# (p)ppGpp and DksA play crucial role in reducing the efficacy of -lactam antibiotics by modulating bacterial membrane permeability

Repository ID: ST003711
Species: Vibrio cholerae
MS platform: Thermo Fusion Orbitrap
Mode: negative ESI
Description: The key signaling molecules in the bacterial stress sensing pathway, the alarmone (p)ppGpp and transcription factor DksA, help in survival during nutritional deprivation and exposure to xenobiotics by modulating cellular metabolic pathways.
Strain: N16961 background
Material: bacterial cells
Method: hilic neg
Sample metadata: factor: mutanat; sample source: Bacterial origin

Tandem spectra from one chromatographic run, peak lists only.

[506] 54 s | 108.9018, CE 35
# Vs, above 50% of base peak
52.7474, 53.1351, 55.3810, 62.3255, 67.2370

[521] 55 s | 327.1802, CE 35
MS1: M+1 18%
# Vs, above 50% of base peak
327.1807
# S, 20-50%
185.0076
# M, 5-20%
183.0117, 184.0149, 185.0165, 186.0150
# W, below 5%
199.0232

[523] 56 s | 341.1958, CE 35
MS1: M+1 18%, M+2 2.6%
# Vs, above 50% of base peak
341.1969
# S, 20-50%
185.0076
# M, 5-20%
183.0117, 184.0150, 185.0164
# W, below 5%
96.9596, 186.0161, 199.0070, 199.0233, 265.1472

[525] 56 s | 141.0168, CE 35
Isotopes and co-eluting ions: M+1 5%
# Vs, above 50% of base peak
59.0135

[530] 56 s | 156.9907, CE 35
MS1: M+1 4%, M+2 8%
# Vs, above 50% of base peak
59.0135

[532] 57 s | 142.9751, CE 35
# Vs, above 50% of base peak
59.0135

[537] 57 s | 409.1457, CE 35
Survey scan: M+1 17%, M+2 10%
# Vs, above 50% of base peak
311.1681, 325.1837
# S, 20-50%
183.0117
# M, 5-20%
312.1716, 326.1872
# W, below 5%
184.0194

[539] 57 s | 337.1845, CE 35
# Vs, above 50% of base peak
96.9597, 337.1835
# M, 5-20%
79.9568, 183.0116
# W, below 5%
122.9751, 184.0194, 209.0271, 223.0433

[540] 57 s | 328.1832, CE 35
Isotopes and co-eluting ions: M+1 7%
# Vs, above 50% of base peak
328.1821
# S, 20-50%
185.0076
# M, 5-20%
185.0157, 186.0102
# W, below 5%
55.9546, 69.0555, 77.8747, 94.1081, 97.1291, 120.8571, 130.0539, 138.0083, 161.9734, 170.9744, 183.0110, 184.0140, 212.0990, 251.8164, 298.0706

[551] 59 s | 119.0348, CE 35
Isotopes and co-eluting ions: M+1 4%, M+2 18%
# Vs, above 50% of base peak
59.0135

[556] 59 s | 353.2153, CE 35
# Vs, above 50% of base peak
96.9597, 353.2178
# S, 20-50%
183.0116
# M, 5-20%
59.0080, 59.0134, 68.9620, 79.9567, 224.2577, 308.3040, 309.3064

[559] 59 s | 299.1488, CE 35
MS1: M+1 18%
# Vs, above 50% of base peak
185.0078, 299.1454
# S, 20-50%
184.0147
# M, 5-20%
97.0224, 108.9879, 138.9055, 183.0112, 185.0165, 186.0152, 253.2166, 253.2530

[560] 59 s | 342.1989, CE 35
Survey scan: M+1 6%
# Vs, above 50% of base peak
342.2000
# S, 20-50%
185.0072
# M, 5-20%
79.0046, 106.9692, 127.0712, 149.9007, 186.0103, 222.2706, 228.7487, 274.8604, 281.2484, 289.8901

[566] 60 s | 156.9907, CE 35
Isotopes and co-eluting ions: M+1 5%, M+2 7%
# Vs, above 50% of base peak
59.0135

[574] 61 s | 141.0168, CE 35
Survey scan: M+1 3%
# Vs, above 50% of base peak
59.0135

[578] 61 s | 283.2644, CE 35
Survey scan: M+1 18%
# Vs, above 50% of base peak
283.2641
# W, below 5%
282.2516

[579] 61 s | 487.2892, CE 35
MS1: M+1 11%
# Vs, above 50% of base peak
112.9852
# S, 20-50%
68.9954
# M, 5-20%
487.2891

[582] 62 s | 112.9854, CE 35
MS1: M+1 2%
# Vs, above 50% of base peak
68.9954

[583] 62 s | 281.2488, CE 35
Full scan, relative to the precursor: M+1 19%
# Vs, above 50% of base peak
281.2482

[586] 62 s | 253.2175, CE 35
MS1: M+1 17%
# Vs, above 50% of base peak
253.2170

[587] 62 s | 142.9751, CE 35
# Vs, above 50% of base peak
59.0135

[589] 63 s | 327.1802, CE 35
# Vs, above 50% of base peak
281.2481
# M, 5-20%
227.2010, 253.2169, 267.2329, 327.1767

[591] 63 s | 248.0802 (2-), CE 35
# Vs, above 50% of base peak
112.9851, 184.0013, 248.0795
# S, 20-50%
68.9954, 79.9568, 154.9733
# M, 5-20%
54.5377, 56.7491, 60.9867, 81.0691, 100.7557, 106.2728, 111.4040, 121.8435, 135.3018, 142.0273, 152.9774, 155.7718, 156.3475, 184.5037, 191.0089, 280.2382, 287.0386, 323.6907, 381.3222

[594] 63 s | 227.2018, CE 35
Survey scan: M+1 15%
# Vs, above 50% of base peak
227.2012
# W, below 5%
68.9954

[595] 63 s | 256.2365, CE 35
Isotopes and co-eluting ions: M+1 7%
# Vs, above 50% of base peak
256.2361
# W, below 5%
108.9015

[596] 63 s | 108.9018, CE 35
# Vs, above 50% of base peak
54.8158, 65.3041, 75.8191, 83.2520, 83.8769, 84.3778, 94.6802, 108.9010

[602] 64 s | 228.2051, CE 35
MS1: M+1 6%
# Vs, above 50% of base peak
228.2046
# M, 5-20%
227.2012

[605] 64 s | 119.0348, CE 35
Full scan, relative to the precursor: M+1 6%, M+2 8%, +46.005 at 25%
# Vs, above 50% of base peak
59.0135

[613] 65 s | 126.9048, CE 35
# Vs, above 50% of base peak
126.9046
# S, 20-50%
59.0135
# M, 5-20%
55.0186
# W, below 5%
51.0355

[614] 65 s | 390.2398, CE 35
# Vs, above 50% of base peak
59.0135
# S, 20-50%
390.2392
# M, 5-20%
60.0168

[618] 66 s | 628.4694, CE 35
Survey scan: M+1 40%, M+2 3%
# Vs, above 50% of base peak
374.2445
# S, 20-50%
253.2170
# M, 5-20%
375.2476

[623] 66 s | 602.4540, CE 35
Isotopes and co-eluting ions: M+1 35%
# Vs, above 50% of base peak
374.2443
# S, 20-50%
227.2012
# M, 5-20%
375.2474

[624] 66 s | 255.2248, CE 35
# Vs, above 50% of base peak
59.0135

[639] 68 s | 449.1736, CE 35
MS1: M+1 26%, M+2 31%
# Vs, above 50% of base peak
78.9584, 253.2165, 385.1776, 388.2598, 389.2632
# S, 20-50%
59.0134, 62.9637, 80.9742, 355.1670
# M, 5-20%
150.1775, 270.8856, 290.1866, 377.3306

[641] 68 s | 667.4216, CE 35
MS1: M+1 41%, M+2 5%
# Vs, above 50% of base peak
253.2169

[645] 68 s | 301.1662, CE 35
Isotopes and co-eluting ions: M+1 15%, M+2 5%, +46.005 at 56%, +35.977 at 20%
# Vs, above 50% of base peak
217.0718, 255.2330, 301.1656
# S, 20-50%
59.0135, 223.0280, 285.1339
# M, 5-20%
134.9935, 161.0634, 227.2014, 241.2165, 254.2202
# W, below 5%
59.9286, 69.9962, 80.9254, 225.0236

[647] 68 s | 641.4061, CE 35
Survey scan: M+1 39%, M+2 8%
# Vs, above 50% of base peak
227.2012

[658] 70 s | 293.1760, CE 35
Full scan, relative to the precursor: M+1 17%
# Vs, above 50% of base peak
221.1542, 236.1049
# S, 20-50%
220.1464
# M, 5-20%
71.0135, 136.0889, 177.0914, 192.1149, 193.1594, 205.1228, 249.1852, 293.1774
# W, below 5%
96.9597

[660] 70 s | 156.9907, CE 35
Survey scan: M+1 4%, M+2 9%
# Vs, above 50% of base peak
59.0135

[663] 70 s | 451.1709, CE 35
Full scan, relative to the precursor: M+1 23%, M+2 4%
# Vs, above 50% of base peak
61.9878, 135.9206, 173.5430, 290.1873
# S, 20-50%
61.7499, 81.6006, 95.5704, 97.3614, 98.5821, 108.7160, 119.7749, 128.6702, 132.5435, 133.2633
